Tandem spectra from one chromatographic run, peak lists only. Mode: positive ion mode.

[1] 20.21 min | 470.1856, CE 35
MZ = 141.1628 176.9978 180.0096 188.1800 261.0397 261.8041 278.0079 297.1351 300.0573 338.2319 362.1386 367.4220 391.9926 403.0826 424.1878 425.2927 434.1285 452.1787
rel_int = 12 88 16 9 11 15 12 11 8 11 23 8 8 22 32 10 8 100

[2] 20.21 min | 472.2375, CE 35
MZ = 174.9034 264.0505 265.1963 291.1805 293.2461 295.0352 311.0787 339.0772 344.2625 417.2124 429.4056 430.9603 437.1008 441.7868 444.3308 455.1305 456.1686 464.9296
rel_int = 15 37 40 8 6 11 13 14 31 8 12 10 7 21 9 100 14 7

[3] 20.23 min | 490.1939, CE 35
MZ = 150.0351 320.0701 444.2057 471.7494 472.7082
rel_int = 100 3 2 9 4

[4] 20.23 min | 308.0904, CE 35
MZ = 144.0253 162.0386 178.9964 233.1109 290.0958
rel_int = 3 26 100 17 8

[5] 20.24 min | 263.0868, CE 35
MZ = 134.0550 147.0941 217.0323 227.2143 228.0723 245.0702 246.1098
rel_int = 2 6 5 24 55 100 36

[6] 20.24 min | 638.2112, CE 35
MZ = 255.1490 298.9542 322.0112 322.8563 404.2868 430.4453 431.1321 436.0084 453.8649 454.9127 470.5421 488.1722 488.9584 575.2352 602.7328 619.4613 620.1646 620.8154
rel_int = 18 45 5 43 5 5 20 11 10 6 33 10 35 6 22 9 20 100

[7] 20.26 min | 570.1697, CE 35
MZ = 179.0884 233.0511 308.1743 552.3052
rel_int = 6 3 100 2

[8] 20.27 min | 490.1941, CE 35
MZ = 150.0722 152.0255 409.3327 472.2689
rel_int = 100 3 2 10

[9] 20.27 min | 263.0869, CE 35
MZ = 147.0415 217.0674 227.1967 228.0855 245.0544 246.0170
rel_int = 7 4 21 60 100 38

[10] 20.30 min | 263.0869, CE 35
MZ = 134.0454 147.0841 216.9835 218.1125 227.1386 228.0954 245.0517 246.0101
rel_int = 2 6 4 2 23 60 100 36

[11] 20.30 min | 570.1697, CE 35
MZ = 179.0797 182.2074 250.2660 308.1064 356.2028 365.8641 390.1641 408.0387 409.1876 438.2355 438.9432 455.3683 462.2190 486.2388 488.8901 526.1996 551.3068 552.2842
rel_int = 6 6 3 100 5 6 6 4 9 6 5 20 7 9 10 13 5 15

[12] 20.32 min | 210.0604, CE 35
MZ = 174.9450 192.8919
rel_int = 6 100

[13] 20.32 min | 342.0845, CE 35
MZ = 103.8682 132.9644 149.9762 180.0018 192.8994 210.0317 252.1964 306.9641 314.3550 323.3633 324.3254 325.2123
rel_int = 2 12 100 2 8 41 3 33 3 23 13 2

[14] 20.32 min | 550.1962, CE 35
MZ = 230.7979 233.1515 345.0324 346.0576 351.7446 358.1145 365.2155 417.1734 418.3514 421.1565 431.3945 453.7759 461.2930 488.7035 506.1592 513.5950 515.0183 532.3099
rel_int = 17 19 12 15 18 33 11 56 100 14 13 19 25 20 13 13 23 58

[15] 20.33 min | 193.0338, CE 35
MZ = 146.9885 174.8729
rel_int = 6 100

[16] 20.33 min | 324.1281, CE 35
MZ = 132.0121 212.1048 268.1598
rel_int = 15 3 100

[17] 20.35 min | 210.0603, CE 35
MZ = 174.9659 192.8688
rel_int = 7 100

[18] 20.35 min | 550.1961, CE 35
MZ = 182.1603 312.1820 318.1304 336.2097 340.9556 345.1346 354.1036 363.3177 403.8070 417.6886 421.0340 444.2750 470.4630 475.4023 492.5829 532.4005
rel_int = 10 19 10 19 17 13 42 12 87 29 26 11 32 8 30 100

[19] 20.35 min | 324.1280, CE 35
MZ = 132.1227 212.0997 268.1867
rel_int = 20 3 100

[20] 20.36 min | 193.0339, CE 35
MZ = 146.9330 174.9087
rel_int = 6 100

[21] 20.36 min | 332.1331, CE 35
MZ = 108.0505 152.0022 170.0564 314.1843
rel_int = 3 7 8 100

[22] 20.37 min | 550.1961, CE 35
MZ = 288.2709 295.1282 374.2057 398.3841 402.3394 418.1667 420.6517 461.5106 469.9674 475.2025 487.9466 495.1209 496.1785 514.1973 520.9095 532.2845 533.3420
rel_int = 19 49 10 12 11 10 100 8 18 20 14 20 16 42 19 7 21

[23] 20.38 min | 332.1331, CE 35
MZ = 108.0799 152.0158 170.0130 314.1604
rel_int = 2 6 8 100

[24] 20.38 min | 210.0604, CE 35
MZ = 174.8751 192.8790
rel_int = 6 100

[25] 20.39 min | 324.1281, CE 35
MZ = 132.0882 212.0608 268.1590
rel_int = 13 3 100

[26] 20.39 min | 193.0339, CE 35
MZ = 146.9540 165.0847 174.8760
rel_int = 7 3 100

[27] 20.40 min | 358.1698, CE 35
MZ = 114.9433 150.0875 162.8582 178.7913 208.7706 226.1121 229.1769 258.0294 258.7631 276.9667 295.0927 339.2622 340.6699
rel_int = 9 2 2 4 16 3 3 5 37 2 100 4 58

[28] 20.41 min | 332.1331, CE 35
MZ = 108.0804 151.9912 170.0231 314.1831
rel_int = 2 6 8 100

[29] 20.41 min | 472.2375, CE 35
MZ = 145.0653 174.0762 238.1951 241.1769 255.9929 258.1632 258.9076 264.1996 274.0784 294.3374 295.0567 339.7552 340.8868 343.1806 356.9156 426.2313 453.3179 454.2676
rel_int = 3 9 4 3 3 7 20 100 5 5 15 7 4 3 3 4 11 8

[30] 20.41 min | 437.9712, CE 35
MZ = 394.0275 418.9672 420.1078
rel_int = 100 4 3

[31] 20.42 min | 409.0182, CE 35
MZ = 275.0380 319.0122 347.0535 363.1313 373.1219 391.0144
rel_int = 3 13 8 7 4 100

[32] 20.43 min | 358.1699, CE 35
MZ = 114.9953 150.0475 163.0201 178.9885 208.9101 225.9744 229.1358 240.9856 257.9483 258.8807 294.2798 294.9363 339.8754 340.8124
rel_int = 8 3 2 3 14 3 3 3 5 34 15 100 8 46

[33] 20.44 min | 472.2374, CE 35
MZ = 174.0251 209.0027 238.9037 257.8532 258.9066 263.9966 274.1964 275.1337 295.0491 339.7914 426.2376 436.3992 453.2068 453.9634
rel_int = 10 3 2 2 21 100 4 6 28 13 7 2 8 6

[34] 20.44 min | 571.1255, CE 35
MZ = 320.2300 330.8675 333.0875 379.2060 421.2315 424.3389 438.3821 441.1448 463.2471 467.0931 491.3716 509.2949 535.1799 553.2503
rel_int = 2 2 2 55 2 9 3 2 2 5 4 3 18 100

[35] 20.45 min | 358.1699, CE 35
MZ = 114.9748 167.0351 179.0269 185.0119 208.8054 225.9992 229.2718 230.2768 258.7409 259.8394 278.2321 288.0671 294.1703 294.9699 295.9590 315.2971 341.3518 342.2223
rel_int = 7 5 4 14 9 4 6 6 33 26 4 4 10 100 73 5 79 12

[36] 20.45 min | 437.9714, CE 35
MZ = 391.9836 394.0205 419.0168 420.0833
rel_int = 2 100 4 3

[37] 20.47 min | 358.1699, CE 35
MZ = 114.9785 150.0607 208.9461 229.2055 257.9242 258.8988 294.8667 339.9623 340.8287
rel_int = 6 2 9 2 5 31 100 7 39

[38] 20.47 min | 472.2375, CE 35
MZ = 174.0764 208.9300 218.1812 264.0360 275.1515 293.8104 295.0256 339.7822 340.8871 343.2497 425.3044 426.2273 453.4199 454.4590
rel_int = 11 2 4 100 3 2 22 15 5 2 3 4 4 4

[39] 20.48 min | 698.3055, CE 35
MZ = 402.9897 434.4100 469.3325 536.0104 547.8307 551.0363 564.3713 570.4285 572.3380 680.2933 689.9783
rel_int = 80 35 82 48 32 19 100 63 46 41 69

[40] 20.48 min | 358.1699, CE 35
MZ = 115.0362 163.1263 185.0388 208.9910 209.8163 229.1398 230.2067 258.8348 259.9019 270.8653 292.8508 295.0582 296.0203 299.3478 312.8736 315.0005 341.1379 341.9016
rel_int = 9 7 21 10 7 6 13 40 38 7 6 100 100 9 6 8 45 49

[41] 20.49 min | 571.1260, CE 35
MZ = 247.1545 363.0535 379.2394 423.1291 424.1639 439.2075 467.1306 474.5566 490.8245 509.1196 535.1783 553.2805
rel_int = 3 4 54 4 2 4 6 2 6 4 18 100

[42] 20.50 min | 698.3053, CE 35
MZ = 295.3064 417.9385 493.1973 521.5819 536.1650 654.5280
rel_int = 31 21 11 16 11 100

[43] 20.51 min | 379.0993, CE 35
MZ = 205.1039 216.2645 231.1266 247.0041 249.1874 250.2217 265.0291 272.2939 301.0685 305.2151 315.9709 331.2557 333.1021 343.3475 360.2379 361.0661 364.2221 369.7576
rel_int = 7 10 6 61 13 10 7 8 6 15 8 7 10 7 31 100 7 11

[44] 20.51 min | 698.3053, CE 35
MZ = 507.1810 514.6041 568.3946 608.8641 620.1983 681.3908
rel_int = 22 100 30 33 52 84

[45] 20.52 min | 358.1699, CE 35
MZ = 114.9346 150.1165 162.9193 185.0482 208.9178 209.8724 226.0172 230.1669 259.3168 260.0383 283.2197 295.0157 296.0819 313.0842 339.8320 340.6511 341.3866 342.1836
rel_int = 9 3 4 18 14 9 4 7 24 19 3 94 100 4 14 90 35 24

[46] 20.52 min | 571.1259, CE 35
MZ = 370.1693 379.2401 391.1868 467.2636 491.2632 509.3682 535.1624 552.1500 553.2607
rel_int = 2 75 2 5 6 6 14 2 100

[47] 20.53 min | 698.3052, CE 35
MZ = 375.7540 416.0034 566.3329
rel_int = 99 99 100

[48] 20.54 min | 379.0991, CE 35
MZ = 144.9215 180.8059 231.1290 247.1141 250.1095 259.3055 289.0493 290.0776 305.2252 313.9639 317.1602 318.7310 321.3413 323.1379 331.3172 334.2342 343.1376 361.3060
rel_int = 4 8 5 56 28 4 5 6 19 10 5 11 5 4 11 5 11 100

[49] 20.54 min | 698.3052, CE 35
MZ = 329.2878 335.1451 358.8984 409.1138 506.0043 508.7585 617.9816 644.2568 681.1331
rel_int = 47 34 40 26 39 87 61 100 91

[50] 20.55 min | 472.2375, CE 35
MZ = 145.0361 230.1639 260.1257 261.1091 263.9795 265.0637 280.9528 294.9017 295.8534 325.0617 331.1648 339.7253 341.4237 344.1710 374.8380 398.4807 454.4900 455.2539
rel_int = 3 6 3 3 100 36 5 17 3 5 3 12 4 6 3 3 9 13

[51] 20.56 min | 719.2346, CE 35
MZ = 395.3845 521.0883 527.2833 588.1485 675.2479
rel_int = 100 84 83 46 63

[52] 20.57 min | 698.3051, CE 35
MZ = 358.2565 455.2194 528.3271 568.4523 596.9090 603.1680 681.2460
rel_int = 29 100 24 92 73 37 75

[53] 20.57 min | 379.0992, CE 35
MZ = 129.0921 241.2226 247.1754 255.2464 259.1651 271.9287 273.1523 277.0952 288.8999 305.3101 307.2279 313.9666 316.2314 319.1338 331.0755 347.9475 360.1760 361.1557
rel_int = 7 13 58 8 13 9 7 10 9 39 7 9 8 10 9 19 13 100

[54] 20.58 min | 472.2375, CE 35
MZ = 240.9811 258.8146 259.7163 264.0392 265.0998 274.0721 295.1524 302.9005 310.2341 325.0058 344.0442 352.8362 368.1130 395.3538 412.9174 427.0620 442.2263 455.1197
rel_int = 15 20 8 100 60 10 13 5 6 5 18 6 6 5 6 6 7 19

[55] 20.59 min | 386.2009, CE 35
MZ = 130.0917 135.9865 178.0005 182.0771 224.1204 251.1638 258.8922 273.2025 276.9430 294.0893 295.0303 295.9236 296.7763 326.1389 361.9915 366.2060 367.7351 368.4383
rel_int = 8 7 19 50 8 7 100 18 29 17 83 9 10 7 11 11 21 29

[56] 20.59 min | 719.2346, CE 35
MZ = 323.2516 376.0935 436.1068 481.3718 527.1711 543.0497 607.2250 658.4976 700.5919
rel_int = 15 30 16 100 17 18 23 17 25

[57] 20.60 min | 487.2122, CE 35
MZ = 146.1051 146.9879 247.9998 260.0935 279.0738 311.1891 316.6556 332.9029 358.3246 370.3720 378.9126 394.0322 397.0544 440.7357 457.0965 459.6931 469.0872
rel_int = 5 100 4 14 6 14 14 3 7 6 5 3 3 7 7 7 25

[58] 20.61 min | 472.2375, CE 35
MZ = 147.1421 223.9645 258.8996 263.9927 265.0792 295.0287 296.1411 307.1516 326.7739 340.7910 353.1388 368.6725 369.3364 374.9908 387.1289 426.2318 427.1516 455.4167
rel_int = 16 7 11 100 74 25 17 10 12 29 9 42 18 7 9 7 30 16

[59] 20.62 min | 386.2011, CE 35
MZ = 135.0605 143.1615 164.9580 176.9087 177.9336 182.0662 241.0980 243.2272 254.1421 256.0231 294.3414 294.9492 351.3455 358.4397 366.1151 368.1786 369.1615 377.4083
rel_int = 10 13 36 12 13 61 17 11 20 9 17 100 21 8 69 13 14 23

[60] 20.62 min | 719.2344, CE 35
MZ = 276.8875 515.3716 527.3274 542.0847 675.4907
rel_int = 46 100 26 43 86

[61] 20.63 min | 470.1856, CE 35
MZ = 219.0755 238.0679 250.9616 254.2850 256.0055 258.8876 262.0747 274.0986 294.7712 308.9020 338.0554 341.1588 378.3145 386.2366 416.2753 424.2290 451.3974 452.2508
rel_int = 32 25 13 7 7 9 25 36 7 5 5 13 11 6 5 21 12 100

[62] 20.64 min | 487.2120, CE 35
MZ = 146.9765 187.1206 267.0015 279.0776 365.4094 379.0178 395.3658 397.1064 441.3221 442.2444 469.4583
rel_int = 100 5 5 4 6 4 4 5 9 3 16

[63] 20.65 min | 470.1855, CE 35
MZ = 145.1018 219.1148 220.1891 225.9533 257.9990 261.9636 274.2046 337.6736 338.3246 378.2038 386.2227 403.8650 424.1639 426.2826 434.1685 452.0199 452.8157 460.8942
rel_int = 7 10 6 9 10 30 29 9 12 6 10 13 23 6 6 100 7 13

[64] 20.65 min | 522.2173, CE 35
MZ = 165.0314 182.0976 314.2496 324.9965 352.0446 429.1668
rel_int = 14 100 5 2 9 4

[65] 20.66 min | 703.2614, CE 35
MZ = 333.1512 363.2730 433.4972 511.0399 523.2549 528.3765 606.4765 613.0237
rel_int = 39 83 24 100 39 22 32 9

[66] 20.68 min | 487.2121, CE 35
MZ = 146.9844 225.1727 260.0645 277.7502 279.1029 287.9555 302.3388 319.9367 325.0376 357.2475 365.1145 369.3033 382.9130 386.9008 395.1502 397.1206 449.2045 469.2762
rel_int = 100 4 3 3 6 4 3 3 6 5 18 8 19 3 5 21 4 14

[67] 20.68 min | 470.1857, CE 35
MZ = 219.1273 248.3023 251.0747 260.0236 262.0278 274.1836 295.3481 295.9579 309.0763 337.3578 337.9792 354.4205 378.2234 379.1889 386.0676 424.2849 452.2928 462.2901
rel_int = 62 10 33 20 9 8 10 14 27 10 28 12 10 13 12 74 100 8

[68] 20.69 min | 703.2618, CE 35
MZ = 363.0872 371.3113 492.9580 532.1273 532.7632 538.2524 612.0662 641.4572 658.7531
rel_int = 100 19 6 31 82 9 25 29 41

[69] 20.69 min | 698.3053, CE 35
MZ = 220.9591 319.2690 359.9822 434.2413 491.7831 523.9645 530.1489 549.9862 609.5542
rel_int = 12 9 21 19 13 11 100 6 15

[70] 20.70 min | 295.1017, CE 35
MZ = 96.9854 114.9706 126.9462 132.8830 145.0115 169.1176 175.0803 190.1519 204.9906 223.1470 228.2851 240.9798 249.0474 250.2819 258.9894 271.1061 272.0780 276.9952
rel_int = 37 93 11 42 59 8 11 7 26 5 25 48 24 18 90 18 6 100

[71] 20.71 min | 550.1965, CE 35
MZ = 324.2892 339.3530 353.8919 371.8575 399.1052 408.0616 417.2313 435.2946 450.8394 490.1409 504.2217
rel_int = 55 22 50 100 40 25 39 36 37 54 26

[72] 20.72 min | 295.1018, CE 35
MZ = 96.9508 114.9822 127.0338 132.8784 144.9891 168.9865 190.1868 205.2444 217.0546 223.0067 227.9109 241.0696 249.0200 250.0934 258.9835 271.2576 276.3217 277.1121
rel_int = 32 81 7 29 41 6 12 13 5 8 10 37 11 13 100 16 17 79

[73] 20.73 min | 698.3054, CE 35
MZ = 320.8047 360.2706 464.0296 478.3296 526.4954 530.2778 553.4920 568.4186
rel_int = 4 65 7 15 14 100 24 9

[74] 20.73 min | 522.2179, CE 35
MZ = 165.0863 181.9964 314.2563 352.1238 363.1486
rel_int = 14 100 3 9 4

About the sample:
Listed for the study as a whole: Petroselinum crispum, blank sample
Instrument: LTQ-FT (Thermo Fisher Scientific)
This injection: tissue: root; organism: Petroselinum crispum; treatment: cultivation shelf grown
Dataset: LC-MS analysis of parsley
Accession: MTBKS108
